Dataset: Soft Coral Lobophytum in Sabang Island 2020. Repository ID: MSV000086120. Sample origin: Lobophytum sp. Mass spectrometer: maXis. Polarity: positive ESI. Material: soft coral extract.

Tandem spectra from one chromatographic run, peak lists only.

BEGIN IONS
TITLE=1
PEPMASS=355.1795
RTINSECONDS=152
93.0361 50
95.0531 60
111.0501 37
121.0710 53
149.0681 44
159.0563 38
173.1054 45
205.0039 45
221.0350 33
230.9464 34
323.1407 37
337.1670 168
338.1667 105
339.1843 90
340.1901 52
353.1599 101
355.1787 999
END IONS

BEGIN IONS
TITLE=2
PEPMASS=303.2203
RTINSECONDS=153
81.0353 344
93.0369 379
95.0169 545
105.0386 501
107.0557 999
109.0346 606
109.0704 453
119.0568 657
131.0572 401
133.0741 575
135.0524 488
135.0900 471
143.0579 371
145.0753 628
147.0911 639
149.0715 501
157.0775 403
159.0930 656
161.0721 538
163.0885 660
173.1124 610
227.1630 344
END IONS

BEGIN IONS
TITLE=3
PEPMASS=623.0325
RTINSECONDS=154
289.9290 47
331.9432 77
351.9503 46
393.9639 163
413.9711 96
415.9662 82
455.9837 133
457.9800 52
475.9890 144
477.9846 297
540.0043 804
541.0064 88
558.0162 238
623.0320 999
END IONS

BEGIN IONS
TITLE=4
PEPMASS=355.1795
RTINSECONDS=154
123.0526 29
160.0997 24
161.0722 40
172.9191 24
190.8968 28
226.0846 24
228.9535 24
235.1156 26
250.9262 26
331.2069 31
337.1679 212
338.1723 34
339.1853 73
353.1617 97
355.1788 999
END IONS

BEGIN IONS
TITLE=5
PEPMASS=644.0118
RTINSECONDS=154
213.1525 42
311.1420 46
313.1335 50
315.1508 51
323.2117 60
325.2029 999
326.2044 158
327.2181 368
328.2259 69
329.2052 44
337.1661 46
339.1806 108
340.1907 54
341.1190 51
341.1686 60
341.1999 122
343.2141 82
353.1693 44
355.1807 104
357.1512 44
530.7650 48
644.0114 271
END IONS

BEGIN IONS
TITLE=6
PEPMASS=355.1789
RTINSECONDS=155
81.0353 23
83.0149 21
133.0744 24
142.0540 26
148.0568 25
159.0590 24
161.0696 26
171.0990 32
173.0748 23
211.1293 25
220.1060 21
337.1652 58
339.1837 102
353.1620 85
355.1789 999
END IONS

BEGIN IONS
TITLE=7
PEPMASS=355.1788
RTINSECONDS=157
84.9248 22
107.0175 18
119.0560 19
121.0724 23
123.0522 16
137.0351 15
140.0392 18
147.0571 15
157.0781 15
178.9625 15
183.0077 22
210.0873 18
213.1365 19
220.9153 20
223.1316 18
242.9299 16
265.1394 15
337.1651 50
339.1813 70
341.1977 17
353.1544 26
355.1777 999
END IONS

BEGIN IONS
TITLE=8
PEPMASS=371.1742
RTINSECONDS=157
121.0722 45
159.0885 47
162.1175 62
171.0938 61
187.0525 61
188.0508 46
201.0982 52
224.9197 75
225.0694 54
243.0601 46
267.1625 47
269.0993 75
270.1477 55
285.1338 47
288.9714 65
297.1304 90
329.1714 62
353.1632 112
355.1796 64
369.1588 177
369.3156 132
371.1751 999
END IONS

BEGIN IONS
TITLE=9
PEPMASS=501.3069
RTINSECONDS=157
131.0583 11
139.0372 14
156.0565 450
157.0604 46
158.0747 10
169.0329 12
170.0600 11
185.0862 999
186.0891 178
318.8648 11
371.1583 11
373.1651 13
379.1677 15
393.2004 11
399.2069 10
499.2551 16
END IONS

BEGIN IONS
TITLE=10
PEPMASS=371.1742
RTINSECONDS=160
105.0396 51
121.0728 57
123.0534 52
131.0574 62
143.0578 95
147.0547 65
157.0766 54
159.0589 59
187.0532 64
198.0812 58
261.1023 51
278.1385 54
296.1262 153
313.1293 72
313.9297 51
329.1764 62
337.1694 81
353.1689 88
355.1803 87
369.1553 168
369.1916 82
371.1746 999
END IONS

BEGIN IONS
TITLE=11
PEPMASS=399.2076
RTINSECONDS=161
93.0364 7
109.0301 7
115.9307 9
133.0751 13
135.0893 7
145.0750 7
147.0925 8
157.0789 7
171.0907 7
173.0704 9
194.9297 10
258.9230 7
303.1422 7
323.1700 8
339.1845 120
340.1853 33
341.1640 7
341.1979 42
356.1786 9
357.1955 11
397.1945 9
399.2062 999
END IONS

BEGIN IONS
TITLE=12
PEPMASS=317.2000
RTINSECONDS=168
93.0378 389
105.0393 939
107.0553 467
119.0573 999
121.0718 597
131.0587 695
133.0738 632
135.0544 421
135.0902 385
143.0596 658
145.0756 745
147.0923 660
157.0775 440
159.0927 705
161.0733 516
169.0778 420
171.0943 609
173.1109 408
183.0951 632
197.1116 441
209.1110 381
211.1295 410
END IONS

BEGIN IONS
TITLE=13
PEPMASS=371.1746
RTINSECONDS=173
91.0207 122
120.9507 90
134.0076 108
142.0550 91
147.0536 145
159.0963 108
187.0524 184
195.0965 117
201.0702 215
243.1207 385
244.1221 93
257.1022 332
271.1157 365
276.9691 199
287.1163 89
309.1720 182
339.1452 141
353.1593 127
354.1705 150
355.1781 242
369.1600 619
371.1755 999
END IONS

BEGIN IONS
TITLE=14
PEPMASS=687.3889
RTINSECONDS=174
325.2012 23
337.1702 47
339.1827 147
340.1848 47
341.2000 112
343.2168 78
353.1613 79
354.1693 28
355.1787 999
356.1823 244
357.1943 688
358.1989 123
359.2091 90
369.1580 108
369.1934 25
371.1742 131
372.1759 20
373.1913 40
374.2265 21
385.1858 20
387.1977 20
685.3715 28
END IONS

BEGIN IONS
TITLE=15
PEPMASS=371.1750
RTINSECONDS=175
81.0346 70
105.0388 71
107.0545 81
121.0708 83
124.0853 90
142.0552 78
155.0619 69
161.1095 78
167.0637 82
169.0768 115
171.0956 81
178.9138 79
181.0755 108
183.0955 92
188.0231 87
188.8947 79
219.0794 73
271.1172 81
327.1528 69
355.1757 104
369.1599 451
371.1736 999
END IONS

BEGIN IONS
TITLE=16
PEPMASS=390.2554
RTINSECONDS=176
95.0554 296
105.0392 245
107.0557 257
109.0713 296
117.0430 245
121.0372 332
123.0139 389
131.0583 330
133.0730 300
145.0756 405
156.0685 278
157.0759 353
160.0635 298
163.0501 326
171.0936 286
173.0747 450
183.0972 336
185.1156 245
197.0783 324
199.1287 302
388.2009 411
390.2599 999
END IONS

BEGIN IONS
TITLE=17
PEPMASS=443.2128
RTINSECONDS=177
111.0615 56
133.0377 27
137.0340 15
161.0361 33
162.0375 15
165.0317 882
166.0360 117
191.0512 45
193.0655 17
208.0785 68
222.0941 51
234.0936 23
262.1206 35
263.1217 21
264.1274 21
276.1335 32
277.1414 331
278.1454 86
385.1888 18
387.2062 18
399.2066 65
443.2121 999
END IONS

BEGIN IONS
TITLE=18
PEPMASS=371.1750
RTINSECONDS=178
93.0409 76
105.0405 77
109.0714 55
119.0562 107
145.0770 66
157.0787 85
169.0790 65
173.1088 71
188.0235 75
204.0629 79
213.0696 69
224.9228 59
295.1154 72
325.1319 59
339.1472 218
339.1829 999
340.1854 229
353.1602 83
353.1975 153
355.1784 67
369.1604 231
369.1936 171
END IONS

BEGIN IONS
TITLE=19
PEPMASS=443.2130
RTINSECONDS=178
111.0620 87
133.0385 37
137.0351 36
145.0759 31
161.0375 77
165.0318 999
165.0688 25
166.0356 105
175.0550 35
191.0502 66
193.0697 46
208.0777 92
222.0946 123
234.0917 33
262.1162 96
276.1299 27
277.1420 358
278.1447 140
385.1869 48
399.2083 53
440.2403 30
443.2133 949
END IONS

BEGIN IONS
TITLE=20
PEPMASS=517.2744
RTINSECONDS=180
135.0876 87
163.0425 97
178.0645 441
179.0723 81
193.0894 105
194.0950 154
195.0795 999
196.0823 97
263.1475 204
300.1605 122
328.1549 227
329.1531 94
335.2104 97
357.1594 176
383.1725 110
384.1790 87
499.2642 587
500.2682 315
500.3436 95
501.3429 77
515.2620 182
517.2728 434
END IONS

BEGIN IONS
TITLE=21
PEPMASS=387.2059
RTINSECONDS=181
117.0428 14
119.0563 14
163.0527 28
175.0493 17
217.0640 25
222.8847 21
223.1294 19
231.1168 20
233.0984 22
261.1368 15
287.1140 22
325.2034 50
327.1493 17
327.2198 20
329.1944 14
343.1815 15
344.2243 16
369.1944 31
371.2084 22
385.1570 86
385.1907 193
387.2068 999
END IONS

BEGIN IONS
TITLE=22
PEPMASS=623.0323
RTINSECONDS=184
287.9362 48
289.9300 61
331.9420 92
333.9392 43
351.9509 72
353.9458 47
393.9633 169
395.9598 43
413.9696 109
415.9673 106
455.9830 144
457.9767 59
475.9898 192
477.9857 327
478.9821 38
540.0045 873
541.0063 96
558.0153 294
623.0310 999
END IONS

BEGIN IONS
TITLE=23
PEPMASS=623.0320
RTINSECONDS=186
269.9225 42
289.9317 67
290.9164 47
291.9275 39
311.9346 38
331.9441 91
351.9507 85
353.9461 42
393.9633 188
395.9616 36
413.9712 136
415.9672 131
455.9830 164
457.9802 45
475.9895 191
477.9857 310
478.9868 36
540.0049 885
541.0071 111
558.0154 290
623.0325 999
END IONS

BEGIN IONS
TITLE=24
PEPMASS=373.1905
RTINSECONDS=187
105.0424 68
119.0573 72
145.0762 50
147.0577 72
157.0781 66
159.0934 44
161.0733 43
163.0520 45
169.0775 48
175.0531 58
195.0954 50
197.1159 45
201.0733 45
243.1209 79
271.1181 47
297.9777 47
299.1181 42
339.1461 77
355.1774 170
355.9461 55
371.1763 397
373.1888 999
END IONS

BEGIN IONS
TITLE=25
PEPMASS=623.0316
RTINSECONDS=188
287.9339 38
289.9308 63
329.9484 37
331.9435 99
351.9520 61
353.9473 39
373.9586 37
393.9639 189
413.9700 126
415.9652 109
455.9822 152
457.9792 45
475.9895 185
477.9860 300
478.9837 41
540.0044 812
541.0078 94
558.0168 280
623.0319 999
END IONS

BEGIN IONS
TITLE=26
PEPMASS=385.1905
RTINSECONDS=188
106.0084 36
107.0567 50
108.9970 39
119.0577 44
133.0753 49
143.0573 33
145.0731 35
159.0905 46
187.0506 76
204.8697 33
257.0973 43
295.1536 99
325.1284 75
325.1622 39
325.2043 156
337.1647 33
340.1507 59
341.1580 53
355.1386 38
369.1904 154
383.1755 70
385.1902 999
END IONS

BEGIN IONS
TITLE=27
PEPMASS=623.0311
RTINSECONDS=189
289.9314 41
331.9438 88
333.9414 36
351.9502 71
353.9476 37
393.9637 192
413.9717 112
415.9647 104
455.9828 175
457.9776 48
475.9897 199
477.9855 338
540.0038 805
541.0073 89
558.0156 256
623.0317 999
END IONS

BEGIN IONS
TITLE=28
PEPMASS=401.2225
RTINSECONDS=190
128.9929 23
159.0913 34
167.0600 20
195.0925 21
211.0167 20
233.1126 23
237.1013 24
297.1270 21
303.1407 25
315.1193 23
339.1505 46
339.1836 162
340.1795 19
341.1241 23
341.1976 110
342.1950 21
343.2147 64
357.1931 40
358.1969 21
399.1694 44
399.2072 383
401.2240 999
END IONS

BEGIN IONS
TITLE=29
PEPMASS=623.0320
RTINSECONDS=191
269.9219 45
331.9430 74
351.9520 62
353.9468 40
393.9636 146
395.9605 35
413.9700 118
415.9668 110
455.9823 140
457.9810 47
475.9904 172
477.9854 277
540.0039 712
541.0081 85
558.0148 245
623.0319 999
END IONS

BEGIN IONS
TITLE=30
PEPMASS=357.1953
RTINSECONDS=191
105.0389 182
121.0702 72
131.0577 76
133.0739 117
143.0607 133
145.0747 128
155.0611 179
157.0772 110
159.0923 151
171.0948 83
175.0885 88
177.0676 74
181.0798 171
195.0984 195
197.1153 73
209.1116 88
223.1300 71
251.1665 230
297.1676 83
355.1793 338
355.2143 222
357.1958 999
END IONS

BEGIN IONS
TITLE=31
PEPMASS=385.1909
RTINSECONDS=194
105.0399 18
119.0578 10
135.0920 9
143.0614 9
145.0781 8
147.0939 8
159.0960 10
173.1089 10
199.0919 10
204.8729 9
207.0973 8
325.2059 20
326.1694 8
327.1490 22
328.1472 12
341.1676 8
341.1970 16
343.1864 11
367.1797 19
369.1964 22
383.1796 18
385.1903 999
END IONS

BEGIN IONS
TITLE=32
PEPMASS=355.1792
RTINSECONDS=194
119.0560 144
131.0571 146
133.0715 63
155.0576 79
157.0771 141
159.0922 69
161.0780 99
169.0808 129
171.0950 100
179.0663 81
181.0864 86
185.1106 125
193.0811 83
195.0997 69
197.1122 79
207.0963 64
251.1630 65
297.1329 169
337.1649 70
339.1795 98
353.1846 116
355.1796 999
END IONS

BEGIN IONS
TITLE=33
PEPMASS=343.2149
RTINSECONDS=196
81.0355 109
93.0362 93
105.0385 137
107.0551 96
109.0712 112
110.0295 100
119.0572 186
133.0748 102
135.0551 96
143.0597 297
145.0764 244
149.0717 111
159.0889 157
161.1061 109
169.0773 135
171.0941 101
197.1131 116
227.1666 98
267.1988 130
341.1678 173
341.2005 329
343.2139 999
END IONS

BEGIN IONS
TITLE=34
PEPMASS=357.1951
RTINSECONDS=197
119.0568 33
121.0727 42
145.0762 66
157.0787 36
167.0621 30
169.0776 36
171.0943 35
173.1097 30
181.0764 46
195.0982 50
197.1100 39
199.1272 35
209.1141 57
211.1290 37
251.1649 41
297.1312 184
297.1707 65
298.1385 32
337.1692 46
339.1883 42
355.1789 272
357.1951 999
END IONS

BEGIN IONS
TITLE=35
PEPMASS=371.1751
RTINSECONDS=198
107.0562 34
123.0546 33
129.0419 43
137.0335 40
145.0746 67
149.0708 33
159.0940 34
161.0705 31
171.0961 35
197.1127 40
199.0931 51
209.1154 37
223.1271 37
241.1776 31
251.1638 60
327.1487 53
343.1744 40
353.1615 97
354.1614 59
355.1820 157
369.1605 134
371.1743 999
END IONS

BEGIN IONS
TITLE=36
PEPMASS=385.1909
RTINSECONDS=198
98.9419 32
115.0272 38
131.0576 36
133.0748 36
135.0911 34
147.0562 39
155.0602 43
159.0877 48
175.0909 32
229.0645 39
245.0505 38
259.1217 34
261.0657 32
323.1777 33
325.2009 65
327.1436 40
327.2188 66
359.1714 33
367.1852 39
369.1609 31
369.1896 36
385.1916 999
END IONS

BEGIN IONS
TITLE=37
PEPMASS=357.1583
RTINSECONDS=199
119.0559 21
121.0365 24
131.0588 20
135.0537 17
143.0591 22
145.0749 34
157.0760 28
159.0940 22
163.0537 20
169.0782 20
171.0934 24
183.0953 34
195.0973 21
197.1118 18
209.1134 19
257.1386 35
297.1341 999
298.1375 158
299.1420 30
315.1461 30
355.1777 79
357.1583 827
END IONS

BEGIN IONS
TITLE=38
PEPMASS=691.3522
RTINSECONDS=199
297.1343 194
298.1379 35
355.1785 45
356.1819 13
357.1586 999
358.1622 226
359.1651 30
359.2057 13
END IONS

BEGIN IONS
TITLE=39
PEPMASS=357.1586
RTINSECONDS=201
105.0396 41
119.0574 20
131.0591 33
133.0736 25
143.0591 18
155.0611 20
157.0767 45
159.0925 30
161.0727 19
169.0770 21
171.0949 39
173.0740 27
197.1107 42
199.0930 34
221.1137 19
239.1266 23
257.1361 55
297.1339 999
298.1367 173
315.1457 37
355.1791 210
357.1581 800
END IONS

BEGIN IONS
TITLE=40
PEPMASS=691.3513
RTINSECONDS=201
297.1345 222
298.1374 51
341.1987 11
353.1631 12
354.1664 12
355.1790 183
356.1828 57
357.1589 999
357.1932 592
358.1620 198
358.1971 129
359.1669 40
359.2068 49
360.2107 14
361.2263 12
373.1911 11
385.1905 17
END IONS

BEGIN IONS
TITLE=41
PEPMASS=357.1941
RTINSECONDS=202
93.0373 80
105.0386 92
121.0740 67
129.0403 67
131.0587 86
133.0747 90
145.0743 87
155.0619 95
157.0770 82
171.0937 76
182.0881 80
183.0956 74
195.0966 64
197.1129 145
201.1093 80
215.1261 61
253.1793 75
297.1339 534
298.1383 123
317.1988 100
355.1803 317
357.1937 999
END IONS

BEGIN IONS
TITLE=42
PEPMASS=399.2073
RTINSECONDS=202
79.0223 11
123.0523 11
159.0933 20
171.0966 11
173.0762 11
177.0695 11
185.1121 10
187.0893 11
197.1124 20
337.1712 11
339.1834 417
340.1881 60
341.1693 26
341.1982 37
355.1436 11
357.1613 10
357.1950 19
371.1743 10
381.1961 18
383.1757 17
397.1923 24
399.2072 999
END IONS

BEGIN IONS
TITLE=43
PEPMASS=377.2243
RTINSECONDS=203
105.0408 374
107.0552 190
119.0566 250
131.0593 298
133.0750 247
143.0598 373
145.0742 468
147.0902 187
155.0614 269
157.0766 348
159.0938 307
171.0949 331
173.1116 270
185.1096 196
187.1269 200
195.0994 261
197.1128 999
215.1262 224
317.2002 454
339.1823 264
375.2088 320
377.2226 440
END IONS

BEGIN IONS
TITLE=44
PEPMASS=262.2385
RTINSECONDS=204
79.0202 82
81.0354 234
84.9254 54
91.0211 118
93.0369 89
95.0530 171
105.0397 239
107.0553 221
109.0703 255
119.0569 279
121.0739 138
123.0887 122
133.0742 265
135.0904 146
137.1084 42
144.9682 53
147.0905 139
159.0922 64
161.1088 348
175.1246 79
200.9750 67
262.2387 999
END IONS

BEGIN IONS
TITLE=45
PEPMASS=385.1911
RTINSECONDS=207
131.0577 5
161.0722 5
203.0867 8
325.1624 5
341.1993 53
342.2039 14
355.1797 6
357.1933 63
358.1946 10
367.1793 63
368.1846 12
369.1909 9
383.1730 14
385.1909 999
END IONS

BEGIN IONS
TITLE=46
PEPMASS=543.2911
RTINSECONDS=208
156.0592 25
215.1021 74
216.0991 16
231.0383 20
317.1688 15
343.2146 24
355.1836 30
357.1736 19
388.1425 14
413.1598 14
465.2576 28
466.2581 17
467.2699 21
481.2533 31
483.2672 302
484.2717 115
485.2815 89
486.2947 35
499.2402 22
525.2732 14
541.2863 28
543.2897 999
END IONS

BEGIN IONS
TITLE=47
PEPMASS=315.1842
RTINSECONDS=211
93.0369 221
105.0395 330
107.0547 241
119.0567 406
131.0584 305
133.0746 279
135.0542 287
143.0595 324
145.0757 329
147.0551 214
157.0768 391
159.0936 292
163.0519 999
169.0795 298
171.0941 384
173.1113 214
175.0536 224
177.0696 494
183.0942 268
197.1126 201
211.1288 278
239.1252 213
END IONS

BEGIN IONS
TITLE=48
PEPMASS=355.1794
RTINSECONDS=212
93.0372 45
105.0421 56
107.0545 45
119.0555 77
123.0521 56
131.0587 79
133.0738 106
143.0584 86
155.0570 51
157.0787 83
169.0773 53
175.0909 59
181.0814 67
183.0940 59
185.1138 60
197.1130 62
223.1310 50
251.1646 52
316.2169 55
339.1883 108
353.1654 186
355.1795 999
END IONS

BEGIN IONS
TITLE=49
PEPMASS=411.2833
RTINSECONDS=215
95.0533 50
107.0550 70
109.0704 70
121.0733 57
133.0750 50
135.0895 89
137.0335 999
138.0370 75
147.0922 48
161.0363 88
163.0516 56
175.0535 377
177.0694 150
189.0704 208
201.0719 182
203.0875 84
215.0886 280
216.0925 53
217.1046 58
229.1053 140
243.1218 159
411.2826 111
END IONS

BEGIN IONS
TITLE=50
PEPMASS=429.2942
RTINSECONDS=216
107.0551 37
109.0716 50
121.0731 45
135.0899 66
137.0334 999
138.0372 86
147.0918 37
149.1076 39
153.1025 41
161.0358 50
163.0522 53
175.0535 207
177.0693 186
189.0708 111
201.0719 88
203.0878 72
215.0885 153
217.1044 34
229.1049 53
243.1216 63
271.1551 42
411.2826 56
END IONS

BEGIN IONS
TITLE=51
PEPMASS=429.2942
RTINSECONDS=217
95.0532 55
107.0548 46
109.0713 81
123.0885 44
133.0739 40
135.0904 92
137.0334 999
138.0367 85
147.0909 42
153.1031 54
163.0523 69
175.0538 271
177.0693 195
189.0710 135
201.0719 145
203.0874 75
215.0882 138
229.1062 54
243.1212 62
271.1569 40
383.1404 44
411.2825 74
END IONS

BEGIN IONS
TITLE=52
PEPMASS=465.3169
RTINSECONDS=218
95.0535 47
107.0556 49
109.0711 70
121.0729 60
135.0906 84
137.0335 999
138.0365 98
149.1077 36
153.1025 40
161.0369 58
163.0522 54
175.0535 281
177.0698 115
189.0707 95
201.0721 93
203.0873 60
215.0885 143
216.0928 40
229.1055 78
243.1226 55
271.1563 36
411.2843 42
END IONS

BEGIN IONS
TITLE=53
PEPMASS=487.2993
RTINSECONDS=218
137.0338 13
191.0500 8
413.2209 6
469.2894 19
485.2840 148
487.2993 999
END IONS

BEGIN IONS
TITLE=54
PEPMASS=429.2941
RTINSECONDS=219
95.0535 85
107.0558 71
121.0717 59
135.0922 64
137.0330 999
138.0374 110
147.0926 86
163.0511 77
175.0534 321
177.0693 202
189.0712 90
189.1421 63
190.0728 65
199.0934 71
201.0716 139
215.0895 155
229.1031 114
350.2933 59
368.3102 73
369.1635 77
383.1406 80
427.2006 134
END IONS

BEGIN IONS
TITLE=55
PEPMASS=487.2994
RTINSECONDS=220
105.0395 11
107.0541 15
109.0712 10
119.0575 12
121.0725 12
133.0729 11
135.0548 15
135.0902 32
137.0334 37
145.0770 13
149.0355 12
163.0529 30
175.0524 15
176.0245 13
191.0501 134
192.0523 13
215.1605 12
217.0676 18
413.2254 21
469.2913 18
485.2851 281
487.2990 999
END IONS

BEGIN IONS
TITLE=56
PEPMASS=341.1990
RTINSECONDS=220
81.0358 27
95.0536 39
107.0556 46
121.0704 43
123.0520 31
123.0909 25
137.0030 31
145.0768 43
157.0766 31
159.0925 52
171.0945 26
173.0735 30
173.1103 25
183.0957 36
187.0915 54
211.1304 28
240.2173 118
241.2216 27
325.2053 41
339.1456 59
339.1812 317
341.1980 999
END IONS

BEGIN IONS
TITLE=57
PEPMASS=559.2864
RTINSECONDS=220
167.0471 28
178.0667 33
237.0930 346
238.0981 67
293.1600 44
305.1601 40
315.1095 999
316.1129 178
333.1921 40
357.1603 72
377.2224 86
383.1760 72
397.1938 61
481.2527 214
482.2581 67
499.2599 97
500.2650 38
527.2566 63
541.2745 273
542.2816 168
543.2772 44
559.2848 175
END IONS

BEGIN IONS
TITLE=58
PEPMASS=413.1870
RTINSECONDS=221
107.0553 22
109.0708 25
133.0749 30
135.0907 23
137.0329 172
138.0374 23
161.0351 22
175.0543 47
177.0696 25
189.0682 29
201.0701 24
215.0878 40
217.1024 22
229.1044 21
243.1221 29
309.1713 106
353.1629 599
354.1677 140
355.1805 60
357.1990 21
369.1925 59
413.1870 999
END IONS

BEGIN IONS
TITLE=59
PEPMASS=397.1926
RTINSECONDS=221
97.0576 42
109.0339 49
141.0454 42
143.0604 53
157.0748 66
161.0722 46
161.1107 42
169.0776 58
197.1156 57
208.1867 71
209.1133 45
214.8956 64
319.1563 270
320.1587 53
337.1667 423
338.1698 98
339.1832 352
341.1976 96
355.1789 57
357.1848 45
379.1790 195
397.1916 999
END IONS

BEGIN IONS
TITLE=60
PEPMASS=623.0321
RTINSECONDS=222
125.9637 45
269.9224 44
289.9313 51
331.9446 109
333.9366 46
351.9499 74
393.9634 184
413.9705 131
415.9674 107
455.9847 155
457.9799 52
475.9890 171
477.9850 355
478.9856 47
540.0038 865
541.0067 115
558.0155 284
559.0204 37
623.0315 999
END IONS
